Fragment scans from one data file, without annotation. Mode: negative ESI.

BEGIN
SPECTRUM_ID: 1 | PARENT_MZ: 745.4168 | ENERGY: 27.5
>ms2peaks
mz[99.0452] = 268
mz[203.1077] = 56
mz[247.0974] = 95
mz[277.1079] = 44
mz[335.2225] = 999
mz[336.2260] = 128
END

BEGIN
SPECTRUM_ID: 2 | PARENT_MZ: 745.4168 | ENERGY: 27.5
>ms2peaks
mz[99.0452] = 261
mz[203.1074] = 54
mz[247.0974] = 100
mz[259.0970] = 31
mz[277.1078] = 47
mz[335.2226] = 999
mz[336.2261] = 113
END

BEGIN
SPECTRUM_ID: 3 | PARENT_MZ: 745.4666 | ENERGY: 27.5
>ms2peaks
mz[61.9882] = 66
mz[78.9588] = 46
mz[152.9959] = 38
mz[281.2479] = 51
mz[361.2383] = 999
mz[362.2413] = 128
mz[509.2891] = 45
mz[745.4659] = 971
END

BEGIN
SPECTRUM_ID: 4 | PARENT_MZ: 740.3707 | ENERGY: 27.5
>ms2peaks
mz[61.9883] = 999
mz[277.2168] = 37
mz[505.2572] = 36
END

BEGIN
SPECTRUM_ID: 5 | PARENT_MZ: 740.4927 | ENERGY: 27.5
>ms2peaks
mz[61.9883] = 999
END

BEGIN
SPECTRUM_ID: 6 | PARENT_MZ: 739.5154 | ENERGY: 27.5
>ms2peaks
mz[61.9883] = 167
mz[71.0138] = 32
mz[78.9590] = 129
mz[152.9960] = 62
mz[171.1025] = 50
mz[199.1341] = 32
mz[225.1129] = 58
mz[277.2177] = 134
mz[293.2123] = 32
mz[387.2542] = 999
mz[388.2570] = 156
END

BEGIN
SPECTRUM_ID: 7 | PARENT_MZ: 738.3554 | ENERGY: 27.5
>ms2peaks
mz[61.9883] = 999
END

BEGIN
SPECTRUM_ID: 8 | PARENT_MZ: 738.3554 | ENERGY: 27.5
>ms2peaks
mz[61.9883] = 999
END

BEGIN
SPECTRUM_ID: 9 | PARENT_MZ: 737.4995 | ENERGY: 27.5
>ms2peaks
mz[59.0136] = 76
mz[61.9883] = 579
mz[78.9590] = 83
mz[87.9343] = 35
mz[152.9957] = 79
mz[153.8992] = 34
mz[197.1180] = 46
mz[207.1022] = 55
mz[207.1589] = 35
mz[229.2265] = 44
mz[253.0935] = 52
mz[277.2169] = 223
mz[291.1934] = 35
mz[293.2122] = 65
mz[372.0738] = 35
mz[379.2497] = 84
mz[385.2382] = 999
mz[386.2404] = 147
mz[691.0880] = 35
END

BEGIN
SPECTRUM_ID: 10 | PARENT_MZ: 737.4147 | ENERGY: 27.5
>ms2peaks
mz[61.9882] = 25
mz[71.0137] = 84
mz[78.9590] = 117
mz[78.9858] = 47
mz[79.9573] = 136
mz[80.9651] = 658
mz[94.9808] = 155
mz[106.9806] = 27
mz[122.9756] = 122
mz[134.9755] = 56
mz[148.9910] = 54
mz[152.9852] = 70
mz[152.9960] = 34
mz[164.9862] = 127
mz[171.1027] = 29
mz[179.8920] = 29
mz[225.0072] = 174
mz[255.2322] = 58
mz[277.2172] = 80
mz[279.2327] = 36
mz[481.1712] = 27
mz[737.4143] = 999
END

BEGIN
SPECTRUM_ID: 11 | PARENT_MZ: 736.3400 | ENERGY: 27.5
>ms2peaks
mz[61.9883] = 999
END

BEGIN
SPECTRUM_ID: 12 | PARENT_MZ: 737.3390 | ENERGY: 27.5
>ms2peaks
mz[211.1339] = 999
mz[212.1375] = 63
mz[313.0351] = 40
mz[343.0842] = 64
mz[343.1758] = 519
mz[344.1798] = 51
END

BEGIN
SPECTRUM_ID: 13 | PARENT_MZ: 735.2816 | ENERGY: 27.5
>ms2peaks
mz[61.9883] = 83
mz[70.0810] = 64
mz[78.9590] = 999
mz[96.9697] = 76
mz[99.9258] = 129
mz[115.9208] = 317
mz[116.9285] = 253
mz[150.9805] = 55
mz[152.9958] = 291
mz[171.1026] = 234
mz[172.9550] = 60
mz[178.8843] = 103
mz[179.8922] = 384
mz[180.9004] = 163
mz[194.8792] = 40
mz[196.8950] = 364
mz[235.9188] = 67
mz[236.9258] = 73
mz[465.0619] = 60
mz[644.2433] = 67
mz[717.2736] = 75
mz[735.2830] = 628
END

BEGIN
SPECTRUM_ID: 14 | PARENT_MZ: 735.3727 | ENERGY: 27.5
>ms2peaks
mz[59.0138] = 43
mz[61.9883] = 999
mz[71.0136] = 47
mz[99.0453] = 153
mz[171.1022] = 43
mz[277.2195] = 37
mz[597.3840] = 33
mz[735.3777] = 52
END

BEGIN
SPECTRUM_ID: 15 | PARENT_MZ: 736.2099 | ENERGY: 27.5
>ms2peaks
mz[61.9883] = 999
mz[614.2029] = 39
mz[617.2050] = 40
END

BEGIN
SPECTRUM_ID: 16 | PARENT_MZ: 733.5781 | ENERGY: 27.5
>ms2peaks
mz[59.0136] = 32
mz[61.9883] = 194
mz[71.0138] = 31
mz[80.9652] = 178
mz[82.9609] = 75
mz[152.9957] = 36
mz[277.2173] = 67
mz[339.2002] = 101
mz[340.2006] = 31
mz[455.3526] = 999
mz[456.3576] = 166
END

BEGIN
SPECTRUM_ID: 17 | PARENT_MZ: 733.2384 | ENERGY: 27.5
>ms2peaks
mz[59.0136] = 43
mz[79.9573] = 299
mz[135.0455] = 65
mz[163.0400] = 470
mz[164.0435] = 32
mz[178.0634] = 519
mz[179.0666] = 39
mz[191.0556] = 31
mz[193.0868] = 514
mz[194.0898] = 32
mz[273.0438] = 999
mz[274.0470] = 76
END

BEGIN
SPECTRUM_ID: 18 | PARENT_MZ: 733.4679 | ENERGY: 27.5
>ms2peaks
mz[61.9883] = 201
mz[99.0452] = 405
mz[315.1963] = 716
mz[316.2013] = 76
mz[317.2118] = 999
mz[318.2158] = 111
mz[415.2488] = 909
mz[416.2534] = 132
END

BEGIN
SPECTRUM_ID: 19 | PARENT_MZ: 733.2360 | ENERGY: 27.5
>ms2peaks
mz[59.0138] = 79
mz[455.1747] = 96
mz[457.1880] = 146
mz[458.1903] = 45
mz[473.1830] = 118
mz[485.1848] = 66
mz[496.1360] = 88
mz[511.1585] = 132
mz[512.1317] = 237
mz[513.1373] = 76
mz[526.1494] = 147
mz[527.1567] = 162
mz[528.1649] = 51
mz[583.1831] = 99
mz[597.1970] = 43
mz[599.2186] = 77
mz[614.2017] = 999
mz[615.2065] = 490
mz[616.2132] = 60
mz[646.1903] = 121
mz[673.2153] = 67
mz[733.2393] = 48
END

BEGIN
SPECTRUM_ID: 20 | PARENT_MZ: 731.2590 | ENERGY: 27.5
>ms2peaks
mz[79.9573] = 262
mz[135.0450] = 44
mz[163.0400] = 440
mz[178.0634] = 511
mz[179.0669] = 33
mz[193.0869] = 434
mz[194.0900] = 34
mz[273.0437] = 999
mz[274.0472] = 75
END

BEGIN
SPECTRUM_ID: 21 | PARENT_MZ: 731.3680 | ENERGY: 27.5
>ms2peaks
mz[61.9883] = 387
mz[71.0138] = 85
mz[78.9858] = 69
mz[79.9573] = 140
mz[80.9651] = 825
mz[85.0294] = 36
mz[87.0087] = 26
mz[94.9808] = 177
mz[101.0242] = 32
mz[106.9808] = 30
mz[122.9759] = 41
mz[125.0243] = 31
mz[134.9757] = 48
mz[148.9915] = 82
mz[152.9861] = 56
mz[164.9862] = 118
mz[225.0073] = 167
mz[453.1446] = 28
mz[731.3678] = 999
END

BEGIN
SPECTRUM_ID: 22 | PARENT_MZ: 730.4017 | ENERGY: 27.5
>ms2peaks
mz[61.9883] = 999
END

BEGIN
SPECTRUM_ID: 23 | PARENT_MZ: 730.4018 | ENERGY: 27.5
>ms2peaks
mz[61.9883] = 999
END

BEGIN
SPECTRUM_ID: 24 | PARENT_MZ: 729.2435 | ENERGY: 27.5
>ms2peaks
mz[79.9574] = 315
mz[135.0455] = 58
mz[163.0400] = 549
mz[164.0435] = 34
mz[178.0635] = 544
mz[179.0673] = 40
mz[193.0869] = 509
mz[194.0898] = 36
mz[273.0438] = 999
mz[274.0472] = 63
END

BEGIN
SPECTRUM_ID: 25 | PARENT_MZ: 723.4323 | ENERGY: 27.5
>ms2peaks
mz[59.0137] = 39
mz[83.0502] = 44
mz[163.1129] = 32
mz[209.1182] = 999
mz[210.1216] = 64
mz[227.1288] = 104
mz[235.0822] = 33
mz[253.0927] = 90
mz[277.2171] = 744
mz[278.2206] = 81
END

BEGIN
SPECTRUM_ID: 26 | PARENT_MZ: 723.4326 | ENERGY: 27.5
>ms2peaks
mz[59.0138] = 34
mz[83.0503] = 45
mz[209.1182] = 999
mz[210.1217] = 58
mz[227.1288] = 114
mz[253.0928] = 76
mz[277.2171] = 554
mz[278.2209] = 58
END

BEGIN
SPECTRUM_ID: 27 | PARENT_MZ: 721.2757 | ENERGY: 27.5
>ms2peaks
mz[79.9573] = 259
mz[135.0454] = 35
mz[163.0401] = 437
mz[178.0634] = 495
mz[193.0868] = 443
mz[194.0898] = 31
mz[273.0437] = 999
mz[274.0473] = 63
END

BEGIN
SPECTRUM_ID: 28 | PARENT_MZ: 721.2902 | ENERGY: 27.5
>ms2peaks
mz[61.9883] = 182
mz[69.0347] = 50
mz[99.0451] = 193
mz[133.1020] = 33
mz[151.0764] = 82
mz[171.1177] = 71
mz[173.0974] = 55
mz[187.1122] = 35
mz[189.1285] = 343
mz[190.1319] = 32
mz[191.0561] = 158
mz[215.1075] = 42
mz[233.1182] = 127
mz[267.1060] = 126
mz[277.1079] = 999
mz[278.1118] = 74
mz[311.0959] = 341
mz[312.0995] = 38
mz[721.2910] = 158
END

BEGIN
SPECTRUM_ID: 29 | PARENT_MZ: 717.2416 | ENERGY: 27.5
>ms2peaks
mz[59.0138] = 326
mz[61.9883] = 197
mz[71.1045] = 41
mz[78.9591] = 40
mz[171.1020] = 45
mz[191.0555] = 44
mz[197.1158] = 36
mz[327.2167] = 50
mz[496.1379] = 84
mz[497.1458] = 115
mz[511.1625] = 999
mz[512.1655] = 306
mz[555.1512] = 64
mz[556.1541] = 74
mz[570.1761] = 740
mz[571.1808] = 400
mz[572.1890] = 45
mz[625.1946] = 155
mz[626.1982] = 65
mz[657.2199] = 243
mz[658.2206] = 85
mz[717.2404] = 900
END

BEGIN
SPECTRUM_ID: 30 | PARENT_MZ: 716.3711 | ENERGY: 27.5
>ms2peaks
mz[61.9883] = 999
END

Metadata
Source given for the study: Helianthus annuus
Mass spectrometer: Q Exactive
Project: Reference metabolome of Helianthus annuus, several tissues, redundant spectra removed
